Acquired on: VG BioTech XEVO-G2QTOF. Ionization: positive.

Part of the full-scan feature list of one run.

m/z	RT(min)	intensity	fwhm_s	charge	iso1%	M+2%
128.953	4.71	4.4e2	2	-	-	-
169.980	4.71	4.7e2	3	-	-	-
154.994	4.71	3.1e2	1	-	-	-
182.987	4.72	5.3e2	1	-	-	-
169.972	4.73	3.4e2	1	-	-	-
169.977	4.73	7.3e2	5	-	-	-
205.125	4.73	4.3e2	1	-	-	-
110.021	4.74	4.0e2	2	-	-	-
205.120	4.74	3.7e2	1	-	-	-
182.985	4.74	4.1e2	2	-	-	-
137.059	4.74	2.9e2	1	-	-	-
205.125	4.75	4.4e2	2	-	-	-
647.125	4.75	5.1e2	1	-	-	-
610.215	4.75	3.2e2	2	1	26	-
147.045	4.75	6.4e2	2	1	19	-
367.043	4.76	6.2e2	2	-	-	-
601.262	4.76	4.3e2	2	-	-	-
165.055	4.76	4.3e2	3	-	-	-
111.020	4.77	6.1e2	1	-	-	-
335.155	4.77	3.5e2	1	-	-	-
159.065	4.77	7.5e2	2	-	-	-
164.070	4.77	4.2e2	1	-	-	-
110.021	4.78	4.2e2	2	-	-	-
182.986	4.79	4.0e2	2	-	-	-
576.169	4.79	4.1e2	3	-	-	-
130.967	4.79	5.6e2	5	-	-	-
576.180	4.80	4.8e2	2	-	-	-
209.150	4.80	3.0e2	1	-	-	-
601.267	4.80	3.5e2	1	-	-	-
647.133	4.80	4.6e2	1	-	-	-
130.965	4.81	5.3e2	2	-	-	-
209.154	4.81	3.8e2	3	-	-	-
182.987	4.82	5.5e2	2	-	-	-
110.018	4.82	4.4e2	1	-	-	-
111.021	4.82	5.1e2	1	-	-	-
169.978	4.82	5.9e2	2	-	-	-
575.164	4.83	4.9e2	1	-	-	-
191.142	4.83	4.9e2	2	-	-	-
147.047	4.84	3.7e2	2	-	-	-
647.123	4.84	3.8e2	2	-	-	-
169.977	4.86	6.0e2	2	-	-	-
133.100	4.86	3.2e2	1	-	-	-
191.142	4.86	5.1e2	1	-	-	-
110.020	4.87	5.2e2	3	-	-	-
130.965	4.88	5.7e2	3	-	-	-
576.180	4.88	5.4e2	3	-	-	-
647.113	4.89	3.1e2	1	-	-	-
182.986	4.89	4.9e2	1	-	-	-
631.148	4.90	3.6e2	1	-	-	-
482.234	4.90	3.0e2	1	-	-	-
747.313	4.90	3.4e2	1	-	-	-
209.152	4.90	3.0e2	1	-	-	-
749.328	4.91	3.2e2	1	-	-	-
649.291	4.91	5.2e2	1	-	-	-
204.123	4.91	3.2e2	1	-	-	-
208.070	4.91	7.5e2	3	-	-	-
171.994	4.91	3.0e2	1	-	-	-
795.329	4.91	4.2e2	1	-	-	-
576.175	4.91	4.0e2	1	-	-	-
592.174	4.91	3.5e2	4	-	-	-
113.964	4.91	2.9e2	1	-	-	-
138.128	4.91	3.2e2	2	-	-	-
191.147	4.92	6.2e2	1	-	-	-
291.087	4.92	2.9e2	2	-	-	-
749.347	4.92	4.0e2	1	-	-	-
110.020	4.92	5.0e2	1	-	-	-
647.128	4.92	3.6e2	0	-	-	-
810.322	4.92	3.0e2	2	-	-	-
526.218	4.92	6.3e2	2	-	-	-
631.159	4.92	2.9e2	1	1	40	-
204.126	4.92	5.1e2	1	-	-	-
368.109	4.92	4.8e2	2	-	-	-
592.187	4.92	4.3e2	1	-	-	-
747.321	4.93	6.5e2	1	-	-	-
203.129	4.93	8.0e2	1	-	-	-
809.326	4.93	7.7e2	1	-	-	-
791.324	4.93	3.1e2	1	-	-	-
175.038	4.93	2.9e2	2	-	-	-
795.323	4.93	3.3e2	1	-	-	-
335.060	4.93	6.5e2	2	-	-	-
747.329	4.93	4.9e2	2	1	54	-
317.052	4.94	3.2e2	1	-	-	-
576.175	4.94	4.7e2	1	-	-	-
127.040	4.94	4.4e2	3	-	-	-
182.985	4.95	3.5e2	2	-	-	-
585.277	4.95	2.9e2	1	-	-	-
747.318	4.95	3.3e2	1	-	-	-
111.021	4.96	5.8e2	2	-	-	-
432.242	4.96	3.7e2	3	-	-	-
171.994	4.96	2.9e2	1	-	-	-
208.072	4.96	3.3e2	1	-	-	-
432.234	4.97	3.3e2	1	-	-	-
169.979	4.97	5.7e2	1	-	-	-
110.019	4.98	3.9e2	2	-	-	-
112.016	4.98	3.1e2	1	-	-	-
182.988	4.98	3.4e2	1	-	-	-
592.177	4.99	3.3e2	2	-	-	-
457.201	4.99	3.5e2	0	-	-	-
169.973	4.99	3.4e2	2	-	-	-
421.185	5.00	3.7e2	0	-	-	-
439.195	5.00	5.5e2	3	-	-	-
182.987	5.00	4.0e2	1	-	-	-
160.075	5.00	3.6e2	3	-	-	-
576.182	5.00	3.3e2	1	-	-	-
137.096	5.01	3.1e2	1	-	-	-
133.102	5.01	5.8e2	1	-	-	-
154.990	5.01	5.2e2	4	-	-	-
457.206	5.01	4.4e2	1	-	-	-
575.188	5.01	5.3e2	1	-	-	-
182.983	5.01	3.9e2	1	-	-	-
141.959	5.01	3.1e2	1	-	-	-
192.147	5.02	3.9e2	1	-	-	-
169.977	5.02	5.3e2	2	-	-	-
575.164	5.02	4.1e2	2	-	-	-
133.101	5.03	5.2e2	2	-	-	-
112.019	5.03	3.9e2	1	-	-	-
207.069	5.03	4.2e2	1	-	-	-
174.053	5.03	6.1e2	1	-	-	-
182.983	5.03	3.9e2	1	-	-	-
111.020	5.04	5.5e2	1	-	-	-
174.057	5.04	5.9e2	3	-	-	-
171.154	5.04	2.9e2	1	-	-	-
335.061	5.04	4.3e2	1	-	-	-
354.195	5.05	4.0e2	1	-	-	-
207.065	5.05	5.4e2	1	-	-	-
110.021	5.05	3.6e2	2	-	-	-
154.992	5.06	3.4e2	1	-	-	-
355.116	5.06	3.2e2	3	-	-	-
207.139	5.06	3.8e2	1	-	-	-
576.175	5.06	3.1e2	3	-	-	-
736.310	5.07	3.9e2	2	1	29	-
171.996	5.07	3.7e2	1	-	-	-
225.148	5.07	5.6e2	2	-	-	-
154.993	5.08	3.3e2	1	-	-	-
186.956	5.08	7.8e2	2	-	-	-
128.052	5.09	6.1e2	2	-	-	-
182.985	5.09	4.7e2	4	-	-	-
575.171	5.09	7.5e2	2	-	-	-
635.273	5.09	7.0e2	1	-	-	-
110.020	5.09	4.9e2	1	-	-	-
452.223	5.09	3.1e2	2	-	-	-
128.055	5.09	3.8e2	2	-	-	-
635.263	5.09	6.0e2	2	-	-	-
127.039	5.09	4.4e2	1	-	-	-
576.274	5.09	2.9e2	1	-	-	-
601.258	5.10	7.6e2	1	-	-	-
335.060	5.10	4.1e2	2	-	-	-
130.969	5.10	3.8e2	1	-	-	-
154.993	5.10	3.8e2	1	-	-	-
601.264	5.10	7.3e2	1	-	-	-
287.141	5.10	3.6e2	1	-	-	-
128.954	5.10	3.3e2	1	-	-	-
369.113	5.10	3.1e2	1	-	-	-
602.278	5.10	3.0e2	0	-	-	-
635.281	5.11	4.9e2	0	1	39	-
617.267	5.11	3.5e2	1	-	-	-
231.049	5.11	3.1e2	2	-	-	-
110.017	5.11	4.4e2	1	-	-	-
113.963	5.11	3.1e2	1	-	-	-
647.120	5.11	3.0e2	2	-	-	-
574.270	5.11	3.5e2	1	-	-	-
317.047	5.12	3.8e2	2	-	-	-
807.345	5.12	6.6e2	1	-	-	-
573.257	5.12	4.1e2	2	-	-	-
573.266	5.12	7.1e2	1	-	-	-
128.951	5.12	5.1e2	5	-	-	-
808.343	5.13	3.5e2	1	-	-	-
573.274	5.13	4.6e2	1	-	-	-
335.063	5.13	3.0e2	2	-	-	-
601.278	5.14	3.5e2	1	-	-	-
620.285	5.14	3.5e2	1	-	-	-
807.346	5.14	5.3e2	1	-	-	-
356.124	5.14	4.4e2	1	-	-	-
343.119	5.15	3.3e2	2	-	-	-
808.359	5.15	3.1e2	1	-	-	-
470.124	5.15	3.8e2	1	-	-	-
199.990	5.15	3.3e2	1	-	-	-
575.181	5.15	8.3e2	1	-	-	-
488.130	5.15	5.1e2	1	-	-	-
317.049	5.16	3.0e2	1	-	-	-
154.989	5.16	5.6e2	2	-	-	-
205.121	5.16	3.1e2	3	-	-	-
488.124	5.17	4.0e2	1	1	39	-
207.063	5.17	5.8e2	2	-	-	-
355.113	5.17	4.9e2	1	-	-	-
182.985	5.17	4.7e2	3	-	-	-
110.021	5.17	4.3e2	1	-	-	-
191.145	5.17	4.0e2	2	-	-	-
130.964	5.17	3.4e2	1	-	-	-
369.115	5.18	3.6e2	0	-	-	-
127.037	5.18	3.1e2	1	-	-	-
127.040	5.18	3.6e2	1	-	-	-
110.020	5.19	5.1e2	1	-	-	-
231.052	5.19	3.8e2	2	-	-	-
152.016	5.19	6.1e2	3	-	-	-
337.110	5.20	3.6e2	1	-	-	-
191.141	5.20	3.1e2	2	-	-	-
112.018	5.20	3.1e2	2	-	-	-
304.080	5.22	5.4e2	2	-	-	-
305.085	5.23	6.1e2	2	-	-	-
576.188	5.23	4.1e2	3	-	-	-
130.067	5.23	3.5e2	3	-	-	-
141.960	5.23	2.9e2	2	-	-	-
335.096	5.24	4.2e2	1	-	-	-
337.112	5.24	3.8e2	1	-	-	-
374.063	5.24	6.6e2	1	-	-	-
130.064	5.24	3.5e2	1	-	-	-
305.086	5.24	3.6e2	1	-	-	-
535.184	5.25	4.4e2	1	-	-	-
517.175	5.25	3.9e2	1	-	-	-
171.993	5.25	3.2e2	1	-	-	-
543.210	5.26	3.2e2	2	-	-	-
535.173	5.26	4.2e2	1	-	-	-
154.992	5.26	3.5e2	1	-	-	-
823.327	5.27	4.7e2	1	-	-	-
823.341	5.27	4.0e2	3	-	-	-
339.106	5.27	2.9e2	1	-	-	-
209.153	5.28	3.2e2	1	-	-	-
153.009	5.28	3.2e2	1	-	-	-
535.179	5.28	7.4e2	2	-	-	-
182.985	5.28	5.3e2	1	-	-	-
517.169	5.29	5.9e2	3	-	-	-
110.020	5.29	6.1e2	1	-	-	-
191.143	5.29	3.5e2	3	-	-	-
169.981	5.30	4.2e2	1	-	-	-
186.956	5.30	8.3e2	8	-	-	-
154.989	5.32	5.0e2	2	-	-	-
191.144	5.32	3.3e2	2	-	-	-
252.111	5.33	2.9e2	1	-	-	-
236.114	5.34	6.0e2	2	-	-	-
576.162	5.34	3.9e2	0	-	-	-
577.181	5.35	3.7e2	2	-	-	-
191.142	5.35	3.3e2	1	-	-	-
323.260	5.36	3.0e2	1	-	-	-
209.155	5.37	6.2e2	2	-	-	-
323.261	5.38	3.1e2	1	-	-	-
128.951	5.38	5.2e2	3	-	-	-
130.968	5.39	5.4e2	2	-	-	-
154.991	5.39	5.5e2	3	-	-	-
110.020	5.39	6.5e2	1	-	-	-
161.098	5.40	4.0e2	0	-	-	-
179.104	5.40	4.3e2	1	-	-	-
335.053	5.41	3.2e2	1	-	-	-
163.113	5.42	7.2e2	1	1	20	-
139.989	5.42	3.2e2	1	-	-	-
130.966	5.42	6.2e2	2	-	-	-
207.064	5.42	3.3e2	1	-	-	-
189.091	5.42	5.7e2	2	-	-	-
335.062	5.42	5.3e2	2	-	-	-
169.977	5.43	7.2e2	6	-	-	-
111.986	5.43	3.0e2	1	-	-	-
597.128	5.43	2.9e2	3	-	-	-
192.150	5.43	5.9e2	1	-	-	-
169.974	5.43	3.1e2	1	-	-	-
163.107	5.43	3.7e2	2	-	-	-
127.038	5.43	3.0e2	1	-	-	-
581.163	5.44	6.8e2	3	-	-	-
544.205	5.44	3.4e2	0	-	-	-
507.199	5.44	3.0e2	1	-	-	-
179.103	5.44	6.0e2	1	-	-	-
526.211	5.44	3.9e2	1	-	-	-
137.095	5.44	3.3e2	2	-	-	-
526.200	5.44	5.7e2	2	-	-	-
596.112	5.44	4.3e2	1	-	-	-
209.157	5.44	3.9e2	2	-	-	-
130.965	5.44	4.1e2	1	-	-	-
507.187	5.45	4.6e2	3	1	32	-
507.177	5.45	3.6e2	2	-	-	-
335.059	5.45	5.6e2	2	-	-	-
403.181	5.46	3.1e2	1	-	-	-
112.018	5.46	3.6e2	2	-	-	-
544.206	5.46	3.0e2	1	-	-	-
133.100	5.46	6.0e2	1	1	18	-
182.984	5.47	4.0e2	2	-	-	-
130.965	5.48	4.6e2	2	-	-	-
111.021	5.48	7.7e2	1	-	-	-
110.020	5.49	5.4e2	2	-	-	-
130.966	5.49	5.0e2	2	-	-	-
191.146	5.50	5.4e2	1	-	-	-
171.992	5.50	2.9e2	3	-	-	-
139.986	5.50	2.9e2	1	-	-	-
182.985	5.51	3.5e2	1	-	-	-
335.064	5.51	2.9e2	1	-	-	-
186.957	5.51	8.0e2	5	-	-	-
111.021	5.52	7.7e2	3	-	-	-
154.988	5.53	3.9e2	2	-	-	-
110.020	5.53	5.4e2	1	-	-	-
225.150	5.53	3.3e2	2	-	-	-
182.985	5.54	3.8e2	1	-	-	-
127.038	5.54	3.1e2	1	-	-	-
128.951	5.55	5.1e2	7	-	-	-
335.063	5.55	3.1e2	1	-	-	-
182.988	5.56	3.2e2	1	-	-	-
130.967	5.56	5.0e2	3	-	-	-
110.020	5.57	5.5e2	3	-	-	-
112.018	5.57	4.9e2	1	-	-	-
110.022	5.57	3.5e2	1	-	-	-
154.990	5.58	4.6e2	3	-	-	-
160.076	5.60	3.1e2	1	-	-	-
186.959	5.61	5.8e2	1	-	-	-
191.148	5.62	3.6e2	2	-	-	-
160.076	5.62	4.4e2	2	-	-	-
111.020	5.63	6.0e2	3	-	-	-
130.965	5.63	4.5e2	4	-	-	-
179.109	5.64	3.2e2	1	-	-	-
182.986	5.64	4.5e2	3	-	-	-
191.143	5.64	4.7e2	3	-	-	-
619.280	5.65	3.5e2	1	-	-	-
647.284	5.65	6.4e2	1	-	-	-
179.106	5.65	3.7e2	1	-	-	-
663.264	5.65	6.6e2	2	1	60	-
161.096	5.65	3.1e2	1	-	-	-
540.192	5.66	4.0e2	1	-	-	-
603.287	5.66	3.4e2	1	-	-	-
601.282	5.66	3.3e2	2	-	-	-
601.267	5.67	8.3e2	2	-	-	-
315.136	5.67	4.5e2	1	-	-	-
629.268	5.67	3.1e2	1	-	-	-
540.200	5.67	4.1e2	2	-	-	-
603.273	5.67	3.3e2	1	-	-	-
182.983	5.68	3.3e2	1	-	-	-
130.964	5.68	4.5e2	1	-	-	-
130.967	5.68	5.7e2	2	-	-	-
171.994	5.69	3.0e2	1	-	-	-
601.262	5.70	3.4e2	1	1	50	-
128.949	5.71	4.3e2	2	-	-	-
181.123	5.71	6.3e2	3	-	-	-
112.019	5.71	4.1e2	1	-	-	-
188.201	5.75	7.2e2	4	-	-	-
139.987	5.79	4.0e2	1	-	-	-
154.990	5.82	5.1e2	5	-	-	-
182.983	5.82	3.9e2	1	-	-	-
169.978	5.85	7.1e2	10	-	-	-
169.980	5.86	6.1e2	1	-	-	-
154.993	5.86	3.0e2	1	-	-	-
234.194	5.88	4.0e2	2	-	-	-
89.507	5.89	3.5e2	1	-	-	-
128.948	5.89	3.0e2	1	-	-	-
171.992	5.90	5.2e2	1	-	-	-
154.992	5.90	3.8e2	0	-	-	-
130.965	5.90	3.6e2	1	-	-	-
112.017	5.91	3.8e2	3	1	15	-
154.987	5.91	3.0e2	1	-	-	-
186.962	5.91	3.8e2	1	-	-	-
186.956	5.91	8.0e2	4	-	-	-
110.023	5.92	4.8e2	1	-	-	-
182.987	5.92	4.0e2	4	-	-	-
128.949	5.93	5.0e2	1	-	-	-
171.993	5.93	3.9e2	1	-	-	-
184.985	5.93	3.1e2	1	-	-	-
160.075	5.94	3.2e2	1	-	-	-
110.021	5.95	4.9e2	2	-	-	-
128.952	5.95	4.9e2	1	-	-	-
112.018	5.97	3.9e2	2	-	-	-
130.966	5.97	6.0e2	1	-	-	-
219.175	5.98	4.3e2	2	-	-	-
279.092	5.99	3.0e2	2	-	-	-
128.952	6.00	5.5e2	3	-	-	-
219.172	6.00	3.0e2	1	1	25	-
130.967	6.01	5.0e2	2	-	-	-
182.986	6.01	4.5e2	0	-	-	-
112.020	6.03	3.7e2	1	-	-	-
182.983	6.04	4.5e2	1	-	-	-
233.191	6.04	7.2e2	1	-	-	-
154.990	6.04	4.5e2	4	-	-	-
600.292	6.05	3.9e2	2	1	33	-
112.019	6.05	4.6e2	1	-	-	-
182.986	6.05	4.4e2	1	-	-	-
169.974	6.06	5.4e2	1	1	15	-
233.189	6.06	7.1e2	3	-	-	-
169.974	6.08	4.4e2	1	-	-	-
163.039	6.10	3.0e2	1	-	-	-
233.193	6.10	4.3e2	1	-	-	-
154.990	6.10	4.3e2	3	1	14	-
139.990	6.10	3.1e2	1	-	-	-
110.018	6.10	3.1e2	1	-	-	-
139.113	6.14	3.8e2	2	-	-	-
186.958	6.14	6.9e2	1	-	-	-
112.019	6.15	4.3e2	1	-	-	-
139.110	6.15	3.1e2	2	-	-	-
182.985	6.17	4.9e2	2	-	-	-
112.020	6.19	4.2e2	1	-	-	-
171.994	6.21	3.6e2	1	-	-	-
226.180	6.23	6.9e2	2	-	-	-
110.020	6.24	6.4e2	2	-	-	-
127.037	6.24	4.0e2	2	-	-	-
127.041	6.27	3.5e2	3	-	-	-
169.977	6.27	7.8e2	6	-	-	-
112.019	6.27	4.8e2	1	-	-	-
169.975	6.28	4.6e2	1	-	-	-
89.507	6.28	3.0e2	0	-	-	-
130.967	6.28	6.5e2	1	-	-	-
232.132	6.28	4.1e2	3	-	-	-
154.991	6.29	4.6e2	2	-	-	-
111.020	6.30	7.7e2	4	-	-	-
112.019	6.30	3.9e2	2	-	-	-
171.994	6.32	3.1e2	1	-	-	-
139.988	6.32	3.7e2	4	-	-	-
169.978	6.34	6.1e2	2	-	-	-
112.017	6.35	4.3e2	2	-	-	-
